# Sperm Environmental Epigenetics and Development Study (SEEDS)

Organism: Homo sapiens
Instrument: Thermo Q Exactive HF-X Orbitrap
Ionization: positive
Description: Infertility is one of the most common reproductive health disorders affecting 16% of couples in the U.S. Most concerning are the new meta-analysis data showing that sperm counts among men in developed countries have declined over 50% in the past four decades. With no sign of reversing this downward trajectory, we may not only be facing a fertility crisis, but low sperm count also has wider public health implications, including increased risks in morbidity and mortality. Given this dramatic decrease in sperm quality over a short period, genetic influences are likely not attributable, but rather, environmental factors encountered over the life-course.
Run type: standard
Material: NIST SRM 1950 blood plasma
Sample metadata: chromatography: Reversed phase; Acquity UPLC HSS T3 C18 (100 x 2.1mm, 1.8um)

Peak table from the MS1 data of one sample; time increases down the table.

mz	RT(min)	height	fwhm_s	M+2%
249.1460	12.19	4.3e5	25	-
124.0393	12.19	2.6e5	18	-
131.9797	12.19	1.9e5	9	-
193.1201	12.21	2.2e6	6	-
147.1201	12.21	8.1e5	56	-
94.0652	12.21	3.5e5	117	-
239.0761	12.21	2.8e5	37	-
141.0909	12.21	2.6e5	11	-
214.0897	12.21	2.5e5	11	-
161.0015	12.21	2.5e5	28	-
203.9933	12.21	2.5e5	122	-
125.0599	12.21	2.2e5	9	-
233.0785	12.21	2.0e5	17	-
150.0156	12.24	3.4e6	465	-
209.1537	12.24	2.8e6	6	-
144.9810	12.24	2.4e6	496	-
223.1668	12.24	1.3e6	14	-
427.2668	12.24	1.1e6	14	-
167.1067	12.24	9.2e5	8	-
233.0432	12.24	5.2e5	250	-
173.9616	12.24	2.5e5	111	-
153.0436	12.24	2.4e5	19	-
123.9931	12.24	2.2e5	15	-
235.1305	12.26	3.7e6	6	-
195.1381	12.26	1.9e6	8	-
291.1565	12.26	1.5e6	6	-
183.1745	12.26	3.5e5	12	-
255.9696	12.26	3.0e5	133	-
263.1616	12.26	2.5e5	23	-
175.9883	12.26	2.3e5	17	-
111.0442	12.26	2.1e5	14	-
189.0436	12.26	2.0e5	9	-
258.9881	12.26	1.9e5	9	-
171.1380	12.29	1.2e6	12	-
269.1358	12.29	4.3e5	9	-
350.9828	12.29	2.5e5	20	-
194.1176	12.32	7.0e5	8	-
214.2530	12.32	5.1e5	8	-
264.0557	12.32	4.2e5	23	-
265.0529	12.32	2.8e5	11	-
187.0942	12.32	2.2e5	14	-
158.0966	12.32	1.9e5	11	-
263.0561	12.34	2.3e6	30	-
223.1305	12.34	1.2e6	8	-
269.1724	12.34	9.5e5	8	-
145.0497	12.34	6.0e5	36	-
124.0394	12.34	3.1e5	32	-
213.1487	12.34	3.0e5	6	-
111.0206	12.34	2.0e5	12	-
352.9841	12.37	1.0e7	6	-
131.0106	12.37	2.8e6	6	-
251.0001	12.37	2.1e6	6	-
252.9972	12.37	1.6e6	6	-
354.9813	12.37	1.2e6	6	-
174.9923	12.37	1.1e6	6	-
200.2374	12.37	8.2e5	5	-
156.0330	12.37	2.3e5	23	-
331.0021	12.39	3.6e6	6	-
149.0159	12.39	7.5e5	37	-
210.0185	12.39	2.7e5	43	-
182.9507	12.39	2.7e5	25	-
335.1827	12.42	5.1e5	11	-
164.9894	12.42	4.8e5	101	-
170.0965	12.42	2.9e5	184	-
200.0090	12.42	2.4e5	32	-
100.9321	12.44	2.5e5	113	-
177.0213	12.44	2.3e5	40	-
119.0899	12.44	2.1e5	9	-
263.1254	12.47	7.9e6	6	-
181.1224	12.47	3.7e6	6	-
167.0228	12.47	3.1e6	551	-
230.2479	12.47	1.4e6	5	-
344.9902	12.47	3.1e5	56	-
141.0906	12.47	2.5e5	17	-
299.1829	12.50	3.0e6	5	-
103.9782	12.50	1.7e6	505	-
277.1409	12.50	7.9e5	9	-
188.9824	12.50	5.9e5	91	-
277.0718	12.50	5.9e5	39	-
318.9571	12.50	2.3e5	17	-
206.9911	12.50	2.2e5	14	-
214.9670	12.50	2.1e5	14	-
134.9966	12.52	7.9e6	14	-
271.1879	12.52	1.2e6	11	-
126.9816	12.52	5.0e5	430	-
152.9855	12.52	2.7e5	25	-
185.1538	12.55	2.7e5	26	-
167.1431	12.55	2.4e5	8	-
295.2268	12.58	5.3e6	5	-
219.1381	12.58	1.9e6	6	-
237.1462	12.60	9.7e6	6	-
215.1643	12.60	1.2e6	5	-
127.1119	12.60	1.1e6	6	-
309.2035	12.60	1.1e6	9	-
235.1305	12.60	9.7e5	6	-
195.1381	12.60	4.0e5	20	-
148.8984	12.60	3.0e5	11	-
179.1049	12.60	2.0e5	6	-
317.1723	12.63	6.8e6	5	-
244.2635	12.63	5.4e6	6	-
223.1668	12.63	8.3e5	8	-
195.0630	12.63	2.5e5	48	-
146.1178	12.63	2.2e5	16	-
134.0380	12.63	2.1e5	14	-
331.2478	12.65	2.9e6	9	-
167.1064	12.65	3.0e5	22	-
128.1072	12.65	2.5e5	6	-
249.1461	12.68	3.0e6	6	-
414.3004	12.68	2.9e6	5	-
227.1635	12.68	9.2e5	8	-
307.1879	12.68	5.0e5	20	-
154.1308	12.68	2.8e5	43	-
105.0700	12.68	2.7e5	11	-
175.9768	12.68	2.3e5	28	-
138.0551	12.68	2.1e5	11	-
249.1825	12.71	4.4e6	9	-
227.2006	12.71	1.2e6	11	-
151.1119	12.71	2.6e5	9	-
149.0598	12.73	2.9e6	5	-
253.1409	12.73	2.6e6	8	-
143.1068	12.73	1.1e6	6	-
159.1170	12.73	6.8e5	6	-
87.0441	12.73	4.1e5	32	-
185.0314	12.73	3.3e5	252	-
134.9966	12.76	7.2e6	7	-
308.1256	12.78	4.3e6	4	-
209.1537	12.78	1.9e6	6	-
243.0992	12.78	5.8e5	9	-
231.1355	12.78	5.5e5	17	-
244.2635	12.83	5.6e6	8	-
103.0067	12.83	4.2e6	373	-
183.0271	12.83	6.7e5	283	-
145.0496	12.83	5.0e5	15	-
211.1307	12.83	4.3e5	17	-
131.9798	12.83	2.6e5	43	-
151.0036	12.86	5.1e5	14	-
164.9907	12.86	4.1e5	23	-
128.9798	12.86	2.5e5	18	-
128.9639	12.86	2.2e5	15	-
153.0435	12.86	2.0e5	23	-
304.2997	12.88	4.5e5	6	-
134.9966	12.91	7.1e6	33	-
267.1565	12.91	1.4e6	12	-
70.9805	12.91	9.5e5	468	-
197.1537	12.91	4.8e5	15	-
111.0206	12.91	2.6e5	19	-
129.0303	12.93	8.3e6	17	-
177.0072	12.93	5.9e6	426	-
100.0839	12.93	1.0e6	491	-
185.9742	12.93	1.0e6	317	-
209.1537	12.93	7.8e5	5	-
145.0497	12.93	4.8e5	70	-
202.0468	12.93	4.2e5	261	-
226.9619	12.93	4.0e5	172	-
263.1615	12.93	3.0e5	19	-
171.1381	12.93	2.8e5	11	-
154.1227	12.93	2.8e5	32	-
200.0090	12.93	2.6e5	20	-
116.9888	12.96	4.2e5	11	-
87.9716	12.96	2.1e5	35	-
198.0071	12.96	2.0e5	42	-
176.1282	12.96	2.0e5	15	-
134.0379	12.96	2.0e5	12	-
139.0631	12.99	2.1e5	14	-
158.0965	12.99	2.0e5	15	-
253.1409	13.01	2.1e6	5	-
279.1564	13.01	9.9e5	9	-
237.1097	13.01	2.9e5	107	-
136.1123	13.01	2.8e5	11	-
138.0537	13.01	2.8e5	22	-
149.0087	13.04	8.6e5	59	-
141.0909	13.04	5.3e5	8	-
166.9808	13.04	3.6e5	142	-
143.0680	13.04	2.9e5	32	-
166.9816	13.04	2.9e5	17	-
170.0965	13.04	2.4e5	28	-
113.0962	13.04	2.3e5	19	-
225.1460	13.06	7.1e5	8	-
283.1879	13.09	6.7e6	6	-
111.1169	13.09	5.6e6	5	-
199.1693	13.09	5.3e6	5	-
251.1617	13.09	3.3e6	6	-
243.1955	13.09	2.4e6	6	-
217.1799	13.09	1.6e6	8	-
301.1322	13.09	1.3e6	9	-
193.1588	13.09	9.0e5	6	-
211.1693	13.09	8.3e5	6	-
139.0763	13.09	6.9e5	11	-
182.0418	13.09	5.3e5	285	-
241.9904	13.09	4.4e5	190	-
190.0388	13.09	2.6e5	93	-
129.1024	13.09	2.1e5	11	-
253.1799	13.11	3.6e6	6	-
136.0045	13.11	3.3e6	398	-
197.1173	13.11	2.4e6	6	-
207.1356	13.11	1.4e6	5	-
180.0284	13.11	8.0e5	353	-
149.0159	13.11	7.7e5	17	-
185.1537	13.11	7.6e5	6	-
269.1720	13.11	6.2e5	11	-
